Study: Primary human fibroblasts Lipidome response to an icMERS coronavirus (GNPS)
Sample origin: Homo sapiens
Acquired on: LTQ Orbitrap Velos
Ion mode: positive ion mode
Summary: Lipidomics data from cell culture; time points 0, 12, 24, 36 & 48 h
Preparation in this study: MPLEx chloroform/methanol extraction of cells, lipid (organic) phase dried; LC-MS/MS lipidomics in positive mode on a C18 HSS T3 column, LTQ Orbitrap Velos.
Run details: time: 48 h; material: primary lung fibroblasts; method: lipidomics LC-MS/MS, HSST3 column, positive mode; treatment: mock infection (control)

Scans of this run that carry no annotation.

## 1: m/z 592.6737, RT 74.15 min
STRONG:
574.5575

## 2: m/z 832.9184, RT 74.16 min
STRONG:
184.0727 300.3259 832.9292
WEAK:
197.8329 234.0445 243.1990 299.0751 308.9689 328.3590 454.3369 480.2190 633.7319 789.1368 814.9031

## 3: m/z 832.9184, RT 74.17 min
STRONG:
814.9886 816.0493
WEAK:
184.0866 272.3189 280.8550 300.3580 324.3862 328.3744 355.0904 356.4335 463.4366 503.2162 564.7186 576.9080 580.4973 633.3057 648.6649 691.7712 727.8850 772.8292 776.8684 786.9896 789.9922 797.6799

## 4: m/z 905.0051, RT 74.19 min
STRONG:
603.6548 605.6547 887.2301 888.0710
WEAK:
548.7869 549.6122 577.6287 604.5693 606.6511 607.5876 631.6221 633.8159 636.8180 807.0206 808.0868 844.8280 886.2113

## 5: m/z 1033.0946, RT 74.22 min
STRONG:
95.0853 97.1011 109.1013 113.1333 115.0748 204.1030 235.0768 318.3606 373.0510 434.0403 567.0376 602.1498 690.2390 707.5141 844.4239 1015.0519

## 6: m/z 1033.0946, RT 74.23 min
STRONG:
968.2069 977.0579 980.2533 1000.0240 1015.2856 1016.2191
WEAK:
220.2182 489.6645 618.7172 649.7566 665.0107 706.0494 719.9717 731.9492 732.8549 733.9025 734.6969 751.9716 878.1155 879.2155 920.9695 942.1587 957.2521 959.2344 962.2491 964.2990 972.8049 973.9044 974.8818 984.0997 991.4402 997.3522 998.3510 1001.0891 1005.2607 1014.2834

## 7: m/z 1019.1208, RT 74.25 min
STRONG:
605.6128 691.8486 717.7764 719.7710 745.7834 1001.1902 1002.1581
WEAK:
551.7269 577.6175 579.6442 607.6433 620.8730 633.7416 635.6488 661.7852 689.7898 718.7965 731.8239 747.8246 759.8617 773.8820 964.0807 983.2733 984.2637

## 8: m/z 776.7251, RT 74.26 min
STRONG:
184.0728 300.3250 385.2723
WEAK:
95.0858 117.0695 119.0852 120.0231 121.1001 123.1171 186.0741 206.0130 272.2962 282.3160 294.3144 392.2893 422.7783 454.3476 548.6212 576.6486 590.6682 730.7803 758.8577 761.4510 776.7311

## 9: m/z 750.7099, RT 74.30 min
STRONG:
119.0859 184.0726 185.0762 364.2614 387.2871 632.6956
WEAK:
108.8428 208.1816 255.7512 280.9897 306.9118 313.9208 356.3908 368.3870 463.4219 486.4817 490.1829 563.8965 606.0776 631.6876 741.1992

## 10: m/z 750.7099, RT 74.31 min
STRONG:
361.3674 364.2752 369.3716 387.3389 390.2630 392.2997 609.6749 732.6324 733.8528
WEAK:
165.1747 184.0668 338.4059 359.3638 365.3171 391.2431 492.6503 524.6542 553.7181 576.8188 578.8739 595.8406 596.9000 604.4828 632.9424 652.8138 660.9493 661.8605 662.7853 681.3251 690.6123 692.6248 694.8997 705.0026 706.7902 714.8307 715.6919

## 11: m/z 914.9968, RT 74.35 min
STRONG:
880.1067 897.1632 898.1389
WEAK:
284.2662 536.6663 574.8009 575.8505 578.8581 590.1337 590.8229 592.7949 602.6967 618.9052 630.8527 631.8184 646.8414 648.7845 658.7822 690.9297 732.9834 746.9520 775.0029 789.1062 817.1039 831.1016 855.0813 855.9187 857.0779 859.1451 873.1500 879.1113 881.1063 883.1669 884.1276 885.1681 896.2793

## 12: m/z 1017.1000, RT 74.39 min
STRONG:
603.7073 661.8707 715.8771 717.7877 941.3712 964.3024 982.3359 999.2427 1000.2112
WEAK:
353.3319 560.5502 604.9542 605.7595 631.5615 687.8275 688.7642 689.8093 716.9752 718.9376 743.9480 745.7084 851.1371 919.0803 920.2996 930.0322 942.2140 954.3335 955.0261 956.4746 957.2323 959.2777 961.1115 962.0110 981.1447 983.2068 985.0845

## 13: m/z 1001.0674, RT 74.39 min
STRONG:
112.1162 115.0698 156.0262 169.8764 184.0723 193.1996 205.2535 254.2748 341.8728 386.3524 410.7708 412.0958 499.9747 538.5879 568.2950 648.0044 703.6547 836.6556 926.6975 943.7484 970.6754 983.0756

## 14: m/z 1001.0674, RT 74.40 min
STRONG:
927.2727 965.4325 966.2161 983.3154 984.3503
WEAK:
538.8035 660.9756 676.7887 690.9281 701.9142 706.1301 903.1812 908.3132 916.8788 923.5166 925.2158 941.1495 942.2439 943.1458 948.2867 967.1810 971.3777

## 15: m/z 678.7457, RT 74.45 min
STRONG:
272.3174 300.3700 660.8840 661.7158
WEAK:
273.0515 282.3393 301.2479 464.6671 482.6698 506.8057 524.7124 548.7180 590.8511 660.2579

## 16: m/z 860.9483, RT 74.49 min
STRONG:
842.8873 844.0062
WEAK:
300.2687 815.0615

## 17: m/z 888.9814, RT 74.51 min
STRONG:
871.1018 872.0865
WEAK:
520.8282 548.8783 566.8372 576.8217 577.7470 589.7880 590.8666 591.8143 594.8514 604.8690 605.6753 632.8348 633.7595 646.9451 703.6442 767.5858 829.3063 830.7061 843.1777 854.1133 870.1356 873.1582

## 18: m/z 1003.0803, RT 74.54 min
STRONG:
184.0730
WEAK:
106.9007 109.1016 113.0984 149.9700 151.1967 157.0484 292.8952 373.9566 440.4483 521.0853 619.3232 664.9202 884.9819

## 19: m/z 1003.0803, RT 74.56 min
STRONG:
968.2784 985.2212 986.2206
WEAK:
538.8047 540.0145 590.5310 596.8885 655.2073 682.1571 692.8022 693.8940 694.7930 703.9023 906.1857 928.7335 929.3763 941.4109 942.8274 943.9891 947.1959 950.2045 956.3484 958.1388 967.1250 969.4523 987.1992

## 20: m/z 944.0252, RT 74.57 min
STRONG:
927.2483 928.1425
WEAK:
300.3689 650.8375 676.7985 885.1080 887.2312 909.2251 910.0876 926.3275 929.1021

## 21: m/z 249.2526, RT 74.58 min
STRONG:
118.1224 132.1380

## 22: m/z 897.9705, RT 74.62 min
STRONG:
687.8594 786.0511 871.1854 880.0613
WEAK:
295.3173 435.5327 463.5337 477.5441 491.5325 505.6127 533.7012 547.7882 561.6492 575.6804 589.6689 603.7257 617.7527 629.8777 630.8036 631.8215 643.8533 645.8882 659.9215 673.8972 701.8639 715.8647 729.9128 743.9855 758.0355 771.9758 799.9429 814.0479 828.0148 839.9928 841.9785 881.0051

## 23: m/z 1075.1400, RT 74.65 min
STRONG:
998.0598 1010.3124 1027.9399 1057.1427 1058.1399
WEAK:
583.7040 663.7632 690.9346 717.7705 719.8569 737.8245 774.0677 775.0787 801.0479 807.1404 822.9349 861.6217 968.1997 976.9515 1002.2521 1005.3269 1006.4165 1008.2531 1012.3711 1015.1631 1016.1136 1018.1785 1019.0938 1020.1772 1022.2598 1028.8696 1031.2244 1037.2993 1039.2136 1040.2443 1061.1515

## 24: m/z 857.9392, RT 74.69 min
STRONG:
518.6680 813.9810 828.1558 830.1528 840.0140 840.9968
WEAK:
184.0957 365.4215 532.6969 533.7202 547.7709 558.7672 560.7175 561.8116 562.7512 573.7124 588.7703 589.7585 601.8107 602.8915 603.8230 618.7891 619.7535 704.1943 716.8665 788.2748 797.8948 798.8053 799.9998 815.2056 816.2010 822.1428 823.0370 826.0283 829.0850 831.2306

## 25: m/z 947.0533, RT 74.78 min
STRONG:
928.3306 929.3214 930.1604
WEAK:
647.8428 849.1355 887.0654 888.9368 911.3611 912.1759

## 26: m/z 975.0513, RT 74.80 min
STRONG:
958.1982
WEAK:
940.1848 957.2058 959.1324

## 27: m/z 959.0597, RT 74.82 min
STRONG:
924.1270 941.1981 942.1206
WEAK:
593.9384 603.7378 631.6954 659.7270 687.8560 690.0016 857.3669 885.3368 898.2295 899.1501 900.8884 902.0117 902.9806 906.2954 913.1506 916.1846 923.1287 925.1804 940.2571

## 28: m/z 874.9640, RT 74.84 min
STRONG:
184.0728 874.9656
WEAK:
124.9994 185.0766 356.3884 562.6301 590.6635 618.6926 856.9549 857.9636

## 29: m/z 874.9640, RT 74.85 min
STRONG:
184.0415 857.0906 858.0663
WEAK:
562.7908 563.8184 575.6393 577.6844 590.7856 591.7603 601.7012 603.6473 618.8328 689.8636 814.9031 840.1724

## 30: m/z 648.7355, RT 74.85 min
STRONG:
647.7255 648.7363
WEAK:
648.4581 648.4982 648.5497 648.9535

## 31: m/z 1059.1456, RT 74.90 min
STRONG:
1024.2638 1041.2328 1042.2816
WEAK:
476.5388 593.9977 692.6078 750.3649 754.7812 760.1102 793.4043 801.0215 804.9315 806.1600 807.3088 893.2035 901.3403 931.2141 939.1530 941.3286 950.1521 961.3064 962.7301 971.0339 983.0577 984.2003 996.2968 999.0894 1000.1403 1003.2278 1004.2699 1006.3104 1007.1432 1011.3716 1023.3330 1025.0367 1043.3403

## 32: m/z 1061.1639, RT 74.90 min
STRONG:
106.9041 180.8103 196.9525 219.0474 399.0870 473.9168 586.4335 619.0170 650.6024 667.3467 828.0418 876.0031 968.1161 1016.0347 1043.0713

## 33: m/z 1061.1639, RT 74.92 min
STRONG:
1043.2607
WEAK:
964.3359 1006.1058 1025.3474 1026.3243 1044.1735

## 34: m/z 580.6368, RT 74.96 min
STRONG:
296.3651 324.4002 562.7530 563.7599
WEAK:
268.3068 325.3779

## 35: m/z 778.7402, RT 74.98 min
STRONG:
369.4124 387.3416 392.3535 393.3578 637.7169 743.7426 760.0780 760.8193 761.8025
WEAK:
184.1975 389.4796 390.3452 394.2958 411.3949 415.4285 510.6217 529.6569 577.7942 592.7114 593.7382 642.5177 654.7612 655.6906 666.6934 674.7573 684.3236 718.7075 719.7888 720.7229 722.8323 732.0260 732.7866 733.7480 736.7078 744.9138 762.5616

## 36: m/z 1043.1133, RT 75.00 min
STRONG:
687.8572 1008.2296 1025.2146 1026.3286
WEAK:
480.9264 538.7562 660.9174 715.8956 719.0154 969.3903 983.0508 990.2986 999.0109 1007.2845 1027.3014

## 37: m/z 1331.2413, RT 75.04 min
STRONG:
664.8367 665.8829 666.8475 667.9604 694.6460 695.7756 696.7679 720.7418 722.8010 723.6988 750.8587 1047.1188 1271.4954 1312.6617 1313.7145 1314.5690
WEAK:
361.2657 461.5369 587.3448 687.6615 692.7909 724.7183 747.8654 748.8151 808.0930 1103.9130 1136.3362 1162.5743 1243.6830 1272.5957 1285.7395 1287.7517 1289.4716 1295.5927 1299.3682 1304.7611

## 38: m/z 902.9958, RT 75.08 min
STRONG:
590.8523 885.2074 886.1234
WEAK:
591.8334 603.6323 646.8781 647.9821 884.5464

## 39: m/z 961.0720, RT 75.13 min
STRONG:
926.0317 943.1234 944.0669
WEAK:
577.7516 605.7964 633.7844 659.9065 661.8206 687.8944 901.2551 905.3075 916.9872 924.9694 927.0115 945.1519

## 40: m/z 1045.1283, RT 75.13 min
STRONG:
111.9939 115.9599 133.9296 183.8568 184.0726 235.2925 387.3751 448.9487 537.8301 539.9463 573.8719
